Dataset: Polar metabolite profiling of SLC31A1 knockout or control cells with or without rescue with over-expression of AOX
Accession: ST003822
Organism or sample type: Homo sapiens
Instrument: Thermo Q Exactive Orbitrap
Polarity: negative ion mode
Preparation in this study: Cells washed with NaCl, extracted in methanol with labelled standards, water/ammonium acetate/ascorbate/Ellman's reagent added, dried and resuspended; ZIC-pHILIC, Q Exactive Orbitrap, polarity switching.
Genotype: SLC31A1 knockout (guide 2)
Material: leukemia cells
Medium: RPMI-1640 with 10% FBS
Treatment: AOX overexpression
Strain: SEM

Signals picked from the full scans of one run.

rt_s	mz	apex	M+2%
316	199.022	1.1e6	-
316	257.862	6.3e5	-
317	292.965	1.4e6	-
317	126.986	8.8e5	-
317	147.015	8.5e5	-
318	394.882	1.2e6	-
319	135.056	1.4e6	-
319	244.008	5.5e5	-
320	87.996	1.1e6	-
320	128.035	1.0e6	-
322	154.047	7.0e5	-
322	228.998	3.7e5	-
323	167.005	6.5e5	-
325	175.486	1.2e6	-
325	338.958	7.9e5	-
325	234.970	6.5e5	-
325	122.007	6.2e5	-
325	90.028	5.0e5	-
326	94.996	1.5e6	-
326	154.996	1.4e6	-
328	147.020	1.0e6	-
328	111.009	1.0e6	-
328	152.984	7.6e5	-
328	186.957	6.4e5	-
328	140.991	6.0e5	-
328	200.983	4.3e5	-
329	150.002	1.4e6	-
329	149.998	1.3e6	-
329	179.996	1.1e6	-
329	230.009	6.9e5	-
330	255.233	7.6e5	-
331	222.982	1.1e6	-
331	159.030	1.0e6	-
331	217.021	8.2e5	-
332	262.984	8.7e5	-
334	76.748	4.2e5	-
334	306.844	4.2e5	-
335	394.880	1.1e6	-
335	257.936	7.7e5	-
335	618.958	5.2e5	-
335	205.974	7.4e5	-
335	188.984	5.7e5	-
335	202.987	5.5e5	-
335	85.030	5.5e5	-
335	141.985	5.3e5	-
335	335.017	5.1e5	-
335	215.987	4.9e5	-
337	106.996	1.5e6	-
337	259.970	1.1e6	-
337	180.988	6.8e5	-
337	261.062	5.7e5	-
337	151.994	3.3e5	-
340	759.974	9.7e5	-
340	246.023	8.6e5	-
340	243.985	6.0e5	-
340	78.906	4.9e5	-
340	175.982	3.9e5	-
341	154.003	9.5e5	-
341	138.992	6.8e5	-
341	241.974	5.9e5	-
341	257.864	4.4e5	-
342	586.993	1.1e6	-
342	229.962	4.2e5	-
342	141.019	1.4e6	-
342	87.996	8.9e5	-
344	183.000	3.3e5	-
345	85.029	8.7e5	-
345	189.992	7.4e5	-
345	156.001	6.3e5	-
345	153.946	5.4e5	-
347	259.970	9.7e5	-
347	152.984	9.7e5	-
347	197.481	6.2e5	-
347	71.014	5.5e5	-
348	277.991	1.5e6	-
348	87.996	1.1e6	-
348	212.018	5.3e5	-
348	257.938	4.8e5	-
350	306.967	1.4e6	-
350	395.941	8.6e5	-
350	205.974	7.9e5	-
350	594.979	7.6e5	-
350	394.884	6.7e5	-
350	179.996	6.6e5	-
350	415.011	5.0e5	-
350	88.107	5.0e5	-
350	277.009	4.5e5	-
350	302.015	3.2e5	-
351	257.876	6.7e5	-
351	399.961	3.8e5	-
351	138.992	7.4e5	-
351	189.979	3.5e5	-
352	394.743	7.7e5	-
352	396.022	7.1e5	-
353	154.996	1.0e6	-
353	257.864	5.1e5	-
353	215.988	4.8e5	-
354	202.987	8.2e5	-
354	147.020	3.8e5	-
354	310.977	3.4e5	-
356	759.974	8.4e5	-
356	102.020	8.1e5	-
356	338.958	7.9e5	-
356	201.002	6.1e5	-
356	156.001	4.8e5	-
356	270.042	3.2e5	-
357	201.021	7.7e5	-
357	101.024	7.6e5	-
359	261.990	5.0e5	-
359	83.014	4.1e5	-
359	217.020	4.0e5	-
359	307.129	3.5e5	-
360	124.987	7.3e5	-
360	149.998	4.9e5	-
360	200.984	4.1e5	-
361	303.957	2.4e5	-
362	822.914	6.5e5	-
362	122.025	6.2e5	-
362	399.963	4.8e5	-
362	429.936	4.3e5	-
363	458.909	5.5e5	-
365	258.093	1.3e6	-
366	394.882	9.7e5	-
366	428.934	1.6e6	-
366	261.974	7.7e5	-
366	87.009	5.1e5	-
366	111.994	4.5e5	-
368	228.008	4.0e5	-
369	394.765	1.0e6	-
369	416.947	9.1e5	-
369	286.920	4.4e5	-
369	88.106	3.9e5	-
369	618.957	3.4e5	-
370	396.909	4.1e5	-
370	277.995	1.1e6	-
370	106.996	9.5e5	-
370	175.486	8.6e5	-
370	78.906	3.1e5	-
372	587.994	4.0e5	-
373	399.961	5.0e5	-
373	167.988	5.2e5	-
373	179.996	4.8e5	-
373	154.015	4.4e5	-
375	258.010	1.5e6	-
375	258.000	1.4e6	-
375	258.089	1.0e6	-
375	184.023	4.7e5	-
375	287.041	4.6e5	-
375	289.982	2.5e5	-
376	394.750	1.3e6	-
376	231.993	1.2e6	-
376	106.996	9.8e5	-
376	257.868	9.4e5	-
376	94.996	7.6e5	-
376	261.974	7.0e5	-
376	394.877	6.5e5	-
376	111.994	4.8e5	-
376	138.992	4.8e5	-
376	200.013	4.8e5	-
376	246.023	4.6e5	-
376	153.946	4.3e5	-
376	154.048	4.3e5	-
376	228.008	3.8e5	-
378	396.176	2.9e5	-
378	201.021	6.1e5	-
378	214.995	5.2e5	-
378	258.025	4.0e5	-
379	257.936	4.4e5	-
379	307.128	4.3e5	-
379	174.002	5.5e5	-
379	310.977	3.3e5	-
381	395.186	1.2e6	-
381	395.914	8.6e5	-
381	396.909	5.2e5	-
381	303.957	2.8e5	-
381	307.004	1.2e6	-
381	152.985	1.1e6	-
381	232.993	1.0e6	-
381	154.995	6.7e5	-
381	307.134	2.3e5	-
382	258.004	1.0e6	-
382	229.961	3.2e5	-
382	154.003	8.0e5	-
382	164.018	6.0e5	-
382	156.001	5.8e5	-
382	140.991	3.6e5	-
382	76.748	3.4e5	-
384	395.050	9.4e5	-
385	395.182	1.3e6	-
385	396.022	7.7e5	-
385	108.003	6.5e5	-
385	241.974	4.4e5	-
385	78.906	3.6e5	-
386	257.864	3.0e5	-
387	394.763	1.6e6	-
387	395.941	1.0e6	-
387	258.094	9.3e5	-
387	394.742	7.6e5	-
387	167.988	6.5e5	-
387	122.025	4.9e5	-
